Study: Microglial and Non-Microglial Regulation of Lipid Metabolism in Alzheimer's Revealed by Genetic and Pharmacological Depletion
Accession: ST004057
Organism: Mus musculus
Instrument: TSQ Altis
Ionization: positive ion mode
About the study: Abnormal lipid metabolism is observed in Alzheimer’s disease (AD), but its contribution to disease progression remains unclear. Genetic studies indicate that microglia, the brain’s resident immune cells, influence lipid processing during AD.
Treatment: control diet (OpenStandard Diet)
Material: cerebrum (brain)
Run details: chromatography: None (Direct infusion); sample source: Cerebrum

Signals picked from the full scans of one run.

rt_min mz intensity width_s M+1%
6.65 719.4 1.6e5 13 -
6.65 944.6 1.5e5 7 -
6.65 890.2 1.1e5 4 -
6.65 620.9 8.4e4 5 -
6.65 608.8 6.1e4 6 -
6.65 957.9 5.1e4 10 -
6.65 658.9 4.8e4 6 -
6.67 613.5 2.0e5 3 -
6.67 638.4 9.3e4 10 -
6.67 728.0 9.3e4 9 -
6.67 914.9 9.2e4 4 -
6.67 984.6 7.5e4 10 -
6.67 993.2 7.3e4 3 -
6.67 909.7 7.1e4 7 -
6.67 939.0 6.2e4 6 85
6.67 643.8 5.8e4 6 -
6.67 644.6 5.6e4 10 -
6.67 975.7 5.2e4 30 -
6.68 673.2 2.3e5 21 -
6.68 672.5 1.6e5 4 -
6.68 905.1 1.4e5 7 -
6.68 690.9 1.0e5 11 -
6.68 940.9 7.3e4 17 -
6.68 902.1 7.2e4 13 -
6.68 994.8 6.5e4 6 -
6.68 935.9 5.5e4 7 -
6.68 684.8 5.5e4 8 -
6.68 960.9 3.7e4 6 -
6.69 678.4 2.0e5 3 -
6.69 979.7 1.6e5 3 -
6.69 703.5 1.3e5 10 -
6.69 623.6 9.5e4 7 -
6.69 926.8 7.2e4 9 -
6.69 923.1 7.0e4 10 -
6.69 998.1 5.9e4 6 -
6.69 872.8 5.4e4 6 -
6.69 950.3 5.1e4 14 96
6.71 924.5 1.9e5 3 -
6.71 745.1 1.0e5 8 -
6.71 900.1 9.8e4 6 -
6.71 690.0 9.7e4 14 -
6.71 665.9 8.5e4 14 -
6.71 611.1 6.3e4 7 -
6.71 650.8 4.3e4 6 -
6.72 664.2 1.9e5 3 -
6.72 663.4 7.9e4 23 -
6.72 640.3 7.8e4 12 -
6.72 941.4 7.7e4 20 -
6.72 970.9 7.3e4 5 -
6.72 646.0 7.2e4 10 -
6.73 718.4 1.4e5 8 -
6.73 656.1 1.4e5 5 -
6.73 606.4 1.3e5 7 -
6.73 990.5 8.9e4 9 -
6.73 605.9 8.4e4 7 -
6.73 894.2 8.2e4 8 -
6.73 608.2 7.2e4 10 -
6.73 936.4 6.7e4 8 -
6.73 662.6 6.7e4 8 -
6.73 929.0 5.7e4 19 -
6.73 999.0 5.6e4 10 -
6.75 912.5 2.3e5 4 -
6.75 733.7 1.8e5 5 -
6.75 911.8 1.2e5 4 -
6.75 658.4 1.1e5 10 -
6.75 958.4 1.0e5 4 82
6.75 992.6 9.4e4 6 -
6.75 852.1 7.5e4 8 -
6.75 871.0 7.3e4 4 -
6.75 992.2 7.2e4 7 -
6.75 605.0 7.1e4 5 -
6.76 668.0 1.0e5 8 -
6.76 705.0 7.5e4 7 -
6.76 965.7 6.8e4 6 -
6.76 957.2 4.2e4 10 -
6.77 914.7 1.2e5 4 -
6.77 913.9 1.1e5 4 -
6.77 618.2 7.1e4 10 -
6.77 919.0 6.7e4 22 -
6.77 712.9 6.0e4 8 -
6.77 892.0 4.9e4 6 -
6.79 893.5 1.7e5 3 -
6.79 894.6 1.7e5 4 -
6.79 615.3 1.4e5 6 -
6.79 891.4 1.2e5 7 -
6.79 717.1 1.2e5 6 -
6.79 960.5 1.0e5 3 -
6.79 925.7 9.0e4 6 -
6.79 668.9 8.4e4 13 -
6.79 604.0 8.0e4 10 -
6.79 730.0 7.9e4 14 -
6.79 642.9 7.1e4 15 -
6.79 662.9 6.5e4 5 -
6.79 996.2 6.3e4 3 -
6.79 908.2 5.3e4 6 -
6.79 606.8 5.0e4 9 -
6.79 953.0 4.5e4 10 -
6.80 871.6 2.6e5 4 -
6.80 872.6 2.4e5 4 -
6.80 619.6 1.7e5 5 -
6.80 717.7 1.0e5 10 -
6.80 964.4 8.9e4 5 -
6.80 878.8 7.6e4 5 -
6.80 703.0 7.3e4 10 -
6.80 602.0 6.5e4 12 -
6.81 972.2 1.5e5 5 -
6.81 853.9 1.3e5 9 -
6.81 662.2 8.5e4 18 -
6.81 650.1 6.8e4 7 -
6.81 618.8 6.0e4 9 -
6.81 942.8 5.3e4 6 -
6.81 964.9 4.5e4 19 -
6.81 999.5 4.1e4 6 -
6.81 959.9 3.9e4 10 -
6.83 969.5 1.9e5 3 60
6.83 628.4 1.2e5 7 -
6.83 639.8 1.0e5 4 -
6.83 825.7 1.0e5 7 -
6.83 920.0 7.1e4 17 -
6.83 872.1 6.4e4 10 -
6.83 974.1 2.9e4 7 -
6.84 867.6 2.0e5 3 -
6.84 907.4 9.7e4 14 -
6.84 881.1 7.4e4 5 -
6.84 714.6 6.8e4 6 -
6.84 866.9 6.5e4 7 -
6.84 912.3 5.5e4 6 -
6.84 995.0 5.4e4 8 -
6.85 915.0 6.9e4 6 -
6.85 913.2 6.0e4 10 -
6.85 917.1 5.1e4 7 -
6.85 644.9 4.6e4 9 -
6.87 705.5 1.9e5 3 -
6.87 666.8 7.5e4 8 -
6.87 609.6 6.1e4 19 -
6.87 956.1 4.5e4 14 -
6.88 846.7 1.1e5 4 -
6.88 920.9 1.1e5 7 -
6.88 729.8 8.4e4 6 -
6.88 655.8 4.4e4 5 -
6.89 672.4 1.8e5 4 -
6.89 600.4 1.7e5 3 -
6.89 601.6 1.2e5 5 -
6.89 994.1 1.0e5 6 -
6.89 671.9 9.3e4 7 -
6.89 937.1 7.2e4 5 -
6.89 909.1 6.3e4 9 -
6.89 993.0 5.4e4 6 -
6.89 663.3 4.5e4 7 -
6.89 628.9 3.4e4 5 -
6.91 667.6 9.1e4 8 -
6.91 948.1 7.3e4 6 -
6.91 638.6 5.2e4 4 -
6.91 991.0 2.7e4 4 -
6.93 899.6 2.3e5 3 -
6.93 954.4 8.3e4 5 -
6.93 692.0 7.4e4 7 -
6.93 637.6 7.0e4 3 -
6.93 932.8 5.3e4 4 -
6.93 658.7 3.5e4 7 -
6.95 888.2 9.7e4 6 -
6.95 997.2 3.3e4 4 -
6.95 965.9 3.0e4 6 -
6.96 962.9 5.7e4 3 -
6.96 621.2 5.7e4 129 -
6.96 992.3 3.4e4 7 -
6.97 720.3 1.9e5 132 -
6.97 639.1 5.6e4 10 -
6.97 616.1 5.6e4 4 -
6.97 614.0 5.3e4 8 -
6.97 938.2 5.1e4 6 -
6.99 614.8 7.8e4 5 -
7.00 895.6 5.4e4 129 -
9.04 893.5 3.0e5 127 -
9.04 911.4 2.9e5 129 -
9.04 924.6 2.9e5 128 87
9.04 923.6 2.8e5 128 -
9.04 942.6 2.8e5 127 -
9.04 932.5 2.8e5 130 79
9.04 938.6 2.7e5 129 -
9.04 937.5 2.7e5 125 -
9.04 940.6 2.7e5 129 -
9.04 912.8 2.7e5 128 -
9.04 931.6 2.6e5 127 -
9.04 974.5 2.6e5 127 -
9.04 626.4 2.5e5 129 -
9.04 982.7 2.4e5 129 -
9.04 903.5 2.4e5 7 -
9.04 989.6 2.3e5 130 -
9.04 992.5 2.2e5 124 -
9.04 919.5 1.8e5 129 -
9.04 996.5 1.7e5 129 96
9.04 958.0 1.6e5 130 -
9.04 610.8 1.5e5 127 -
9.07 410.2 3.1e5 7 -
9.07 890.6 3.1e5 7 75
9.07 881.5 3.0e5 7 -
9.07 392.2 3.0e5 7 -
9.07 581.3 3.0e5 7 -
9.07 894.5 2.9e5 127 83
9.07 650.5 2.8e5 129 -
9.07 640.4 2.8e5 127 -
9.07 941.6 2.8e5 129 -
9.07 656.4 2.7e5 127 -
9.07 598.2 2.7e5 7 -
9.07 686.4 2.6e5 129 -
9.07 512.3 2.6e5 8 -
9.07 690.4 2.6e5 128 -
9.07 620.4 2.5e5 5 -
9.07 396.1 2.5e5 7 -
9.07 514.2 2.4e5 7 -
9.07 923.1 2.4e5 127 -
9.07 643.4 2.4e5 129 -
9.07 646.4 2.4e5 133 -
9.07 540.5 2.3e5 7 -
9.07 902.5 2.3e5 129 -
9.07 988.6 2.3e5 128 -
9.07 687.8 2.2e5 128 -
9.07 636.7 2.1e5 127 -
9.07 906.4 2.0e5 125 -
9.07 898.1 1.9e5 129 -
9.07 952.7 1.9e5 131 -
9.07 666.3 1.8e5 128 -
9.07 978.6 1.7e5 125 -
9.09 714.5 3.2e5 8 -
9.09 475.2 3.0e5 5 -
9.09 671.5 3.0e5 7 -
9.09 648.5 3.0e5 127 -
9.09 882.6 2.9e5 5 -
9.09 663.5 2.9e5 128 -
9.09 944.8 2.9e5 8 92
9.09 660.5 2.8e5 128 -
9.09 641.4 2.8e5 128 -
9.09 354.2 2.8e5 7 -
9.09 493.3 2.7e5 7 -
9.09 417.2 2.7e5 5 -
9.09 523.2 2.6e5 7 -
9.09 434.2 2.6e5 7 -
9.09 602.5 2.5e5 127 -
9.09 432.2 2.5e5 7 -
9.09 472.2 2.5e5 8 -
9.09 412.2 2.4e5 4 -
9.09 592.2 2.3e5 7 -
9.09 904.9 2.3e5 129 -
9.09 672.2 2.3e5 128 -
9.09 416.2 2.1e5 5 -
9.09 644.3 2.1e5 127 -
9.09 582.1 2.0e5 7 -
9.09 636.1 2.0e5 129 -
9.09 971.9 1.7e5 129 -
9.11 959.5 1.9e5 134 -
9.11 958.7 1.5e5 130 -
9.24 922.6 2.9e5 140 -
9.28 611.2 3.2e5 4 -
9.37 911.5 2.0e5 48 -
9.96 918.7 3.1e5 206 -
9.96 932.6 3.0e5 184 -
9.98 964.5 3.1e5 129 -
10.00 996.1 2.7e5 148 -
10.02 951.5 3.1e5 137 -
12.04 977.8 2.6e5 10 -
12.04 977.0 2.4e5 10 -
12.04 957.2 2.0e5 12 -
12.04 619.9 1.5e5 7 -
12.06 901.7 3.0e5 26 -
12.08 970.1 3.0e5 29 -
12.08 660.2 1.6e5 9 -
12.09 909.3 2.9e5 8 -
12.09 916.2 2.9e5 7 -
12.09 891.1 2.9e5 8 -
12.09 946.2 2.6e5 6 78
12.09 949.6 2.6e5 30 -
12.09 924.0 2.5e5 10 -
12.09 958.8 2.4e5 24 -
12.09 643.4 2.3e5 7 -
12.09 618.0 2.1e5 11 -
12.09 927.1 2.1e5 6 -
12.09 666.0 1.9e5 5 -
12.11 718.0 3.1e5 22 -
12.11 904.0 2.7e5 7 -
12.11 985.5 2.6e5 11 -
12.11 677.0 2.6e5 20 -
12.11 953.8 2.4e5 9 -
12.11 975.7 2.4e5 35 -
12.11 891.8 2.3e5 8 -
12.11 589.8 2.1e5 8 -
12.13 958.4 2.9e5 28 -
12.13 954.3 2.5e5 19 -
12.13 677.9 2.4e5 8 -
12.13 981.2 2.4e5 13 -
12.13 952.1 2.3e5 14 -
12.13 610.0 2.1e5 11 -
12.13 584.9 1.9e5 19 -
12.13 555.8 1.5e5 16 -
12.16 601.7 3.0e5 7 -
12.16 534.6 3.0e5 14 -
12.16 998.8 2.6e5 20 -
12.16 964.0 2.3e5 8 -
12.16 967.2 2.3e5 16 -
12.16 597.7 2.1e5 9 -
12.16 729.0 2.1e5 8 -
12.16 543.4 2.1e5 10 -
12.18 994.1 2.4e5 22 85
12.18 986.4 2.2e5 25 -
12.18 550.7 2.1e5 12 -
12.19 988.9 2.8e5 135 -
12.19 908.3 2.7e5 11 -
12.19 976.6 2.6e5 19 -
12.19 956.0 2.5e5 13 -
12.19 929.3 2.4e5 8 -
12.19 932.2 2.0e5 15 -
12.21 934.0 3.1e5 12 -
12.21 639.1 2.9e5 6 -
12.21 938.1 2.7e5 17 -
12.21 961.5 2.4e5 4 -
12.21 963.2 2.3e5 7 -
12.21 617.0 2.3e5 6 -
12.21 580.5 2.3e5 8 -
12.21 513.0 1.3e5 14 -
12.23 647.9 2.3e5 11 -
12.23 983.5 2.2e5 19 -
12.23 979.7 1.9e5 11 -
12.23 658.8 1.6e5 13 -
12.24 940.0 3.1e5 46 -
12.24 907.8 2.7e5 15 -
12.24 989.3 2.6e5 21 -
12.24 587.2 2.5e5 7 -
12.24 995.6 2.4e5 28 -
12.24 635.0 2.1e5 16 -
12.24 557.7 1.5e5 14 -
12.24 521.6 1.3e5 8 -
12.26 909.7 2.5e5 141 -
12.28 964.6 2.4e5 32 -
12.28 990.9 2.2e5 13 -
12.28 644.8 2.1e5 18 -
12.29 996.6 2.5e5 20 -
12.29 971.0 2.4e5 17 -
12.29 569.2 2.3e5 35 -
12.29 641.9 2.2e5 24 -
12.29 636.0 1.9e5 6 -
12.29 905.2 1.9e5 4 -
12.29 556.7 1.4e5 7 -
12.31 987.3 2.7e5 18 -
12.31 618.9 2.6e5 25 -
12.31 935.1 2.4e5 16 92
12.31 509.7 2.0e5 10 -
12.33 717.2 2.8e5 9 -
12.33 950.4 2.7e5 13 -
12.33 657.2 2.6e5 26 -
12.33 596.7 2.2e5 9 -
12.33 990.0 2.1e5 15 -
12.33 666.8 1.9e5 18 -
12.33 591.6 1.9e5 15 -
12.34 972.3 3.0e5 37 -
12.34 991.3 2.6e5 11 -
12.34 918.2 2.5e5 31 -
12.34 640.6 2.2e5 14 -
12.34 557.5 2.0e5 6 -
12.36 905.7 3.1e5 36 -
12.36 961.4 2.6e5 15 -
12.36 956.0 2.3e5 30 -
12.36 985.7 2.3e5 22 -
12.36 664.0 2.0e5 25 -
12.36 522.9 1.9e5 10 -
12.36 584.2 1.7e5 33 -
12.36 611.7 1.7e5 12 -
12.38 957.6 2.9e5 29 -
12.38 936.9 2.2e5 19 -
12.39 671.8 2.9e5 9 -
12.39 719.9 2.7e5 13 -
12.39 639.0 2.4e5 5 -
12.39 977.0 2.3e5 4 -
12.41 611.0 1.8e5 13 -
12.43 889.0 2.9e5 20 -
12.43 927.6 2.8e5 36 -
12.43 647.8 2.7e5 12 -
12.43 985.1 2.4e5 33 -
12.43 560.7 1.9e5 26 -
12.43 570.0 1.8e5 7 -
12.44 689.7 3.1e5 13 -
12.44 942.0 2.9e5 19 -
12.44 600.4 2.9e5 13 -
12.44 583.0 2.4e5 33 -
12.44 553.7 2.3e5 25 -
12.44 589.0 2.2e5 13 -
12.44 660.1 2.0e5 33 -
12.44 650.0 1.7e5 15 -
12.44 649.2 1.4e5 12 -
12.46 932.2 2.8e5 12 -
12.46 975.3 2.5e5 21 -
12.48 882.3 3.1e5 5 -
12.48 978.5 3.0e5 29 -
12.48 894.2 2.9e5 13 -
12.48 928.9 2.6e5 9 -
12.48 887.9 2.4e5 5 -
12.48 507.5 1.6e5 11 -
12.49 601.8 2.6e5 11 -
12.51 996.0 2.9e5 11 -
12.51 980.8 2.5e5 12 -
12.51 951.3 2.5e5 9 -
